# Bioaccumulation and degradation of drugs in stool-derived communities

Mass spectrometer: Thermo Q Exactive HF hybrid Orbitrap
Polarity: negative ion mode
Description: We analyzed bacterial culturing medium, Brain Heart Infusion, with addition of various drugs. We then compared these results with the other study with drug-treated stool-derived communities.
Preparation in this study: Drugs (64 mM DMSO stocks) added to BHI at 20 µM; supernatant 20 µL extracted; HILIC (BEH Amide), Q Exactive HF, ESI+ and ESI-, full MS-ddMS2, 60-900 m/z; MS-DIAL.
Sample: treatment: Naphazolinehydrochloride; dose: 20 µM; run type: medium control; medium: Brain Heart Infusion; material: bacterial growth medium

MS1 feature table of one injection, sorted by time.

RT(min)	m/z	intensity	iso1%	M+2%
0.64	139.051	8.0e5	-	-
0.64	144.045	6.5e5	-	-
0.64	445.194	2.2e5	-	-
0.64	286.141	1.6e5	-	-
0.64	143.864	1.6e5	-	-
0.64	324.990	1.3e5	-	-
0.64	257.076	2.3e5	-	-
0.64	185.865	1.7e5	-	-
0.64	366.134	1.3e5	-	-
0.65	263.850	3.7e5	-	-
0.65	235.093	3.3e5	-	-
0.65	141.867	2.8e5	-	-
0.65	191.855	2.5e5	-	-
0.65	112.971	1.4e5	-	-
0.66	320.146	1.4e6	-	-
0.66	334.162	5.8e5	-	-
0.66	366.152	4.7e5	-	-
0.66	411.131	3.9e5	-	-
0.66	178.965	3.4e5	-	-
0.66	352.009	2.8e5	-	-
0.66	349.137	2.1e5	-	-
0.66	394.141	2.0e5	-	-
0.66	139.039	2.0e5	-	-
0.66	255.822	2.0e5	-	-
0.66	189.858	1.4e6	-	-
0.66	195.935	5.5e5	-	-
0.66	224.909	4.8e5	-	-
0.66	122.893	3.2e5	-	-
0.66	245.895	2.3e5	-	-
0.66	257.819	2.1e5	-	-
0.66	163.928	2.0e5	-	-
0.66	215.880	1.9e5	-	-
0.66	129.975	1.6e5	-	-
0.66	167.931	1.6e5	-	-
0.66	334.126	1.6e5	-	-
0.67	131.034	1.1e6	-	-
0.67	290.869	7.5e5	-	-
0.67	243.898	5.3e5	-	-
0.67	170.884	3.1e5	-	-
0.67	149.912	1.5e5	-	-
0.68	145.050	1.0e6	-	-
0.68	248.922	8.6e5	-	-
0.68	141.055	2.0e5	-	-
0.68	114.055	1.0e6	-	-
0.68	212.884	5.9e5	-	-
0.68	207.918	5.6e5	-	-
0.68	264.088	5.3e5	21	-
0.68	204.070	2.8e5	-	-
0.68	404.105	1.6e5	-	-
0.68	171.030	1.5e5	-	-
0.68	231.943	1.5e5	-	-
0.69	124.040	1.3e6	8	-
0.69	239.904	9.7e5	-	-
0.69	168.886	9.3e5	-	-
0.69	375.189	7.1e5	-	-
0.69	102.985	6.0e5	-	-
0.69	186.897	3.6e5	-	-
0.69	349.115	3.2e5	-	-
0.69	103.919	3.1e5	-	-
0.69	213.916	2.8e5	-	-
0.69	195.953	2.7e5	-	-
0.69	121.076	2.5e5	-	-
0.69	388.136	2.5e5	-	-
0.69	162.939	2.4e5	-	-
0.69	292.896	2.2e5	-	-
0.69	351.918	2.0e5	-	-
0.69	308.966	1.7e5	-	-
0.69	364.173	1.6e5	-	-
0.69	368.146	1.5e5	-	-
0.69	60.474	1.5e5	-	-
0.69	265.847	1.5e5	-	-
0.69	60.475	1.4e5	-	-
0.70	230.103	1.5e6	12	-
0.70	149.027	9.6e5	-	-
0.70	320.110	4.1e5	-	-
0.70	232.028	3.6e5	-	-
0.70	208.856	1.5e5	-	-
0.71	239.067	1.2e6	11	-
0.71	126.001	7.0e5	-	-
0.71	337.993	4.6e5	-	-
0.71	272.093	3.4e5	-	-
0.71	153.019	3.2e5	-	-
0.71	240.902	2.4e5	-	-
0.71	278.068	2.2e5	-	-
0.71	184.007	2.1e5	-	-
0.71	362.157	1.9e5	-	-
0.71	140.071	1.4e5	-	-
0.71	272.076	1.3e5	-	-
0.71	130.050	1.4e6	-	-
0.71	221.078	3.1e5	-	-
0.71	253.047	1.6e5	-	-
0.71	352.118	1.4e5	-	-
0.72	265.104	9.1e5	-	-
0.72	128.017	8.1e5	-	-
0.72	168.041	5.1e5	-	-
0.72	269.078	3.6e5	-	-
0.72	405.199	2.8e5	-	-
0.72	227.140	2.5e5	-	-
0.72	126.055	2.2e5	-	-
0.72	102.055	2.1e5	-	-
0.72	172.007	2.0e5	-	-
0.72	243.060	1.9e5	-	-
0.72	349.902	1.9e5	-	-
0.72	385.993	1.6e5	-	-
0.72	63.992	1.5e5	-	-
0.72	306.094	1.5e5	-	-
0.73	190.050	6.9e5	-	-
0.73	306.131	4.3e5	-	-
0.73	144.959	2.7e5	-	-
0.73	255.062	2.2e5	-	-
0.73	299.088	2.1e5	-	-
0.73	232.975	1.7e5	-	-
0.73	290.009	1.7e5	-	-
0.73	174.001	1.5e5	-	-
0.73	376.192	1.5e5	-	-
0.73	343.126	1.5e5	-	-
0.73	360.141	1.4e5	-	-
0.73	222.830	1.4e5	-	-
0.73	103.020	1.3e5	-	-
0.73	187.042	1.3e6	-	-
0.73	188.949	1.2e6	-	-
0.73	175.061	7.5e5	-	-
0.73	157.011	6.2e5	-	-
0.73	292.115	4.8e5	-	-
0.73	320.074	3.5e5	-	-
0.73	186.045	3.4e5	-	-
0.73	104.043	3.0e5	-	-
0.73	112.040	2.6e5	-	-
0.73	179.001	2.2e5	-	-
0.73	280.130	2.1e5	-	-
0.73	256.065	1.9e5	-	-
0.73	362.993	1.9e5	-	-
0.73	103.058	1.7e5	-	-
0.73	100.076	1.6e5	-	-
0.73	197.093	1.6e5	-	-
0.73	195.086	1.5e5	-	-
0.73	322.883	1.4e5	-	-
0.73	271.021	1.4e5	-	-
0.74	218.013	1.2e6	-	-
0.74	216.056	6.4e5	-	-
0.74	144.991	5.8e5	-	-
0.74	209.066	4.9e5	-	-
0.74	184.097	3.8e5	-	-
0.74	332.125	3.3e5	-	-
0.74	286.120	3.1e5	-	-
0.74	194.093	3.1e5	-	-
0.74	190.017	3.0e5	-	-
0.74	159.007	2.5e5	-	-
0.74	291.200	1.6e5	-	-
0.74	231.068	1.6e5	-	-
0.74	368.219	1.5e5	-	-
0.74	417.199	1.4e5	-	-
0.74	103.021	1.4e5	-	-
0.75	119.034	1.4e6	-	-
0.75	175.097	4.7e5	-	-
0.75	268.060	2.9e5	-	-
0.75	191.013	2.4e5	-	-
0.75	254.013	2.0e5	-	-
0.75	527.252	5.0e5	27	-
0.75	155.011	4.2e5	-	-
0.75	342.172	3.2e5	-	-
0.75	277.184	2.2e5	-	-
0.75	249.098	2.2e5	-	-
0.75	170.045	2.1e5	-	-
0.76	94.994	1.1e6	-	-
0.76	250.072	7.6e5	-	-
0.76	246.067	6.9e5	-	-
0.76	125.035	5.4e5	-	-
0.76	113.988	3.6e5	-	-
0.76	183.070	3.5e5	-	-
0.76	152.035	2.8e5	-	-
0.76	385.188	1.8e5	-	-
0.76	267.070	1.8e5	-	-
0.76	233.028	1.8e5	-	-
0.76	233.083	1.8e5	-	-
0.76	205.029	1.3e5	-	-
0.77	250.108	9.9e5	12	-
0.77	245.093	5.7e5	16	-
0.77	71.013	5.6e5	-	-
0.77	290.034	4.4e5	-	-
0.77	303.125	4.1e5	-	-
0.77	138.055	3.8e5	-	-
0.77	113.006	3.7e5	-	-
0.77	147.026	3.2e5	-	-
0.77	386.198	3.0e5	-	-
0.77	269.151	2.5e5	-	-
0.77	289.121	1.7e5	-	-
0.77	341.005	1.4e5	-	-
0.77	102.027	1.4e5	-	-
0.78	216.930	4.3e5	-	-
0.78	303.084	3.5e5	-	-
0.78	230.960	2.2e5	-	-
0.78	145.031	1.6e5	-	-
0.78	221.012	1.6e5	-	-
0.78	348.170	1.5e5	-	-
0.78	209.093	1.4e5	-	-
0.78	295.130	1.4e5	-	-
0.78	260.093	1.4e5	-	-
0.78	87.044	8.7e5	-	-
0.78	160.841	3.0e5	-	-
